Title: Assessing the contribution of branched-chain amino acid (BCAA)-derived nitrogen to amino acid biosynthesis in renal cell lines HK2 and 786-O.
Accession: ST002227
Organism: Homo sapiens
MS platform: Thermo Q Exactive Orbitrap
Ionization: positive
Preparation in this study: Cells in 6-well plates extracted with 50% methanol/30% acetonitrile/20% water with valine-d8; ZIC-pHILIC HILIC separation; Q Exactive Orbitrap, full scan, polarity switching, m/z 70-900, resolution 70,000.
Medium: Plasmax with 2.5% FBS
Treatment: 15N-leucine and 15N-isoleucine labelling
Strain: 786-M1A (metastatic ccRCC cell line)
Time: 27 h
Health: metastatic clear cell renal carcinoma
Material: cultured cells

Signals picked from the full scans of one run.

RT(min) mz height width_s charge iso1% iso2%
9.20 221.138 9.9e4 87 - - -
9.20 235.168 9.3e4 6 - - -
9.22 235.912 9.3e5 79 - - -
9.22 335.093 2.7e5 13 - - -
9.22 99.055 2.4e5 112 - - -
9.22 88.112 2.1e5 102 - - -
9.22 209.978 2.1e5 13 - - -
9.22 129.138 1.9e5 62 - - -
9.22 123.040 1.7e5 68 - - -
9.22 463.977 1.4e5 12 - - -
9.22 244.078 1.1e5 8 - - -
9.22 109.064 8.8e4 10 - - -
9.24 98.984 5.9e5 7 - - -
9.24 203.052 4.2e5 14 - - -
9.24 114.055 2.8e5 12 - - -
9.24 174.991 2.0e5 116 - - -
9.24 101.115 1.9e5 99 - - -
9.24 376.268 1.7e5 5 - - -
9.24 173.092 1.4e5 8 - - -
9.24 128.143 1.2e5 19 - - -
9.24 220.169 1.1e5 14 - - -
9.26 128.953 4.5e5 10 - - -
9.26 106.086 4.3e5 22 - - -
9.26 136.112 3.8e5 127 - - -
9.26 418.051 3.5e5 11 - - -
9.26 416.054 2.0e5 6 - - -
9.26 230.095 1.9e5 8 - - -
9.26 328.185 1.6e5 5 - - -
9.26 228.268 1.5e5 115 - - -
9.26 158.096 1.5e5 14 - - -
9.28 236.149 2.7e5 10 - - -
9.28 427.087 2.6e5 15 - - -
9.28 111.055 2.2e5 5 - - -
9.28 202.180 2.2e5 112 - - -
9.28 87.044 1.9e5 55 - - -
9.30 139.017 9.7e5 128 - - -
9.37 142.159 4.6e5 116 - - -
9.41 235.024 8.2e5 6 - - -
9.41 496.214 6.2e5 10 - - -
9.43 237.022 2.8e5 6 - - -
9.45 87.078 9.4e5 9 - - -
9.45 115.050 3.4e5 25 - - -
9.47 416.196 1.0e6 9 - - -
9.47 264.142 8.1e5 5 - - -
9.49 291.130 7.5e5 6 - - -
9.53 520.247 7.6e5 9 - - -
9.53 474.175 6.9e5 6 - - -
9.53 258.139 4.3e5 11 - - -
9.55 673.298 4.1e5 10 - - -
9.58 646.279 7.8e5 7 - - -
9.60 622.246 1.1e6 15 - - -
9.60 98.983 9.7e5 10 - - -
9.60 258.135 9.3e5 15 - - -
9.62 748.279 8.9e5 9 - - -
9.62 553.166 8.6e5 11 - - -
9.62 537.695 8.5e5 8 - - -
9.62 86.094 2.4e5 8 - - -
9.64 408.642 6.8e5 10 - - -
9.66 81.044 2.0e5 8 - - -
9.68 473.167 1.0e6 11 - - -
9.70 258.220 1.1e6 18 - - -
9.70 469.196 9.2e5 14 - - -
9.70 440.059 7.2e5 16 - - -
9.70 285.108 5.0e5 19 - - -
9.70 221.018 4.7e5 13 - - -
9.72 258.058 7.7e5 13 - - -
9.72 514.185 6.6e5 9 - - -
9.72 302.073 6.6e5 16 - - -
9.72 394.351 4.0e5 14 - - -
9.72 131.081 1.8e5 11 - - -
9.74 132.051 7.3e5 6 - - -
9.74 98.984 7.1e5 10 - - -
9.74 132.102 7.1e5 9 - - -
9.74 105.110 4.6e5 9 - - -
9.74 101.059 1.8e5 8 - - -
9.76 205.143 5.8e5 59 - - -
9.76 258.227 2.4e5 9 - - -
9.79 496.418 2.9e5 5 - - -
9.81 482.403 4.1e5 14 - - -
9.81 156.069 3.4e5 8 - - -
9.81 202.179 2.2e5 6 - - -
9.81 239.148 2.1e5 6 - - -
9.83 438.377 3.4e5 18 - - -
9.83 151.096 3.4e5 42 - - -
9.83 212.104 2.7e5 11 - - -
9.85 114.127 9.6e5 24 - - -
9.85 111.055 3.8e5 14 - - -
9.87 157.073 6.5e5 29 - - -
9.87 95.060 2.0e5 17 - - -
9.87 166.097 1.9e5 40 - - -
9.87 142.122 1.7e5 38 - - -
9.87 202.921 1.6e5 10 - - -
9.87 540.445 1.5e5 19 - - -
9.87 405.198 8.8e4 15 - - -
9.89 101.115 2.0e5 8 - - -
9.89 168.945 1.8e5 5 - - -
9.91 129.138 2.9e5 39 - - -
9.91 234.917 2.4e5 10 - - -
9.91 156.056 2.3e5 10 - - -
9.91 537.164 2.1e5 15 - - -
